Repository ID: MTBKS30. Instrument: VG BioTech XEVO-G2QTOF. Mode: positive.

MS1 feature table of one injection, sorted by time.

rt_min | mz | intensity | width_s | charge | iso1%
10.90 | 637.425 | 1.2e2 | 5 | - | -
10.91 | 377.325 | 7.3e2 | 11 | - | -
10.91 | 503.334 | 5.9e2 | 10 | - | -
10.91 | 459.310 | 5.0e2 | 17 | - | -
10.91 | 723.474 | 3.3e2 | 6 | - | -
10.91 | 526.437 | 3.0e2 | 15 | - | -
10.91 | 112.019 | 2.9e2 | 16 | - | -
10.91 | 240.154 | 2.8e2 | 7 | - | -
10.91 | 279.238 | 2.6e2 | 11 | - | -
10.91 | 635.407 | 2.4e2 | 11 | - | -
10.91 | 227.202 | 2.2e2 | 7 | - | -
10.91 | 136.020 | 2.1e2 | 17 | - | -
10.91 | 553.436 | 2.1e2 | 6 | - | -
10.91 | 177.055 | 1.8e2 | 5 | - | -
10.91 | 600.411 | 1.4e2 | 5 | - | -
10.91 | 299.258 | 1.3e2 | 7 | - | -
10.92 | 352.318 | 5.6e2 | 9 | - | -
10.92 | 421.355 | 5.3e2 | 11 | - | -
10.92 | 249.259 | 4.4e2 | 9 | - | -
10.92 | 547.365 | 4.1e2 | 7 | 1 | 53
10.92 | 297.246 | 3.6e2 | 5 | - | -
10.92 | 181.122 | 3.4e2 | 15 | - | -
10.92 | 438.382 | 3.3e2 | 12 | - | -
10.92 | 570.455 | 2.8e2 | 17 | 1 | 55
10.92 | 503.349 | 2.5e2 | 11 | - | -
10.92 | 631.403 | 2.5e2 | 9 | - | -
10.92 | 394.348 | 1.9e2 | 12 | - | -
10.92 | 123.115 | 1.3e2 | 19 | - | -
10.94 | 415.283 | 6.3e2 | 10 | - | -
10.94 | 149.023 | 6.2e2 | 13 | - | -
10.94 | 482.406 | 5.0e2 | 9 | - | -
10.94 | 171.147 | 4.9e2 | 15 | - | -
10.94 | 279.227 | 4.9e2 | 12 | - | -
10.94 | 110.020 | 3.5e2 | 10 | - | -
10.94 | 635.422 | 3.1e2 | 9 | - | -
10.94 | 733.316 | 2.5e2 | 8 | - | -
10.94 | 373.263 | 2.0e2 | 6 | - | -
10.94 | 617.422 | 1.8e2 | 13 | - | -
10.94 | 435.290 | 1.6e2 | 12 | - | -
10.94 | 335.200 | 1.5e2 | 13 | - | -
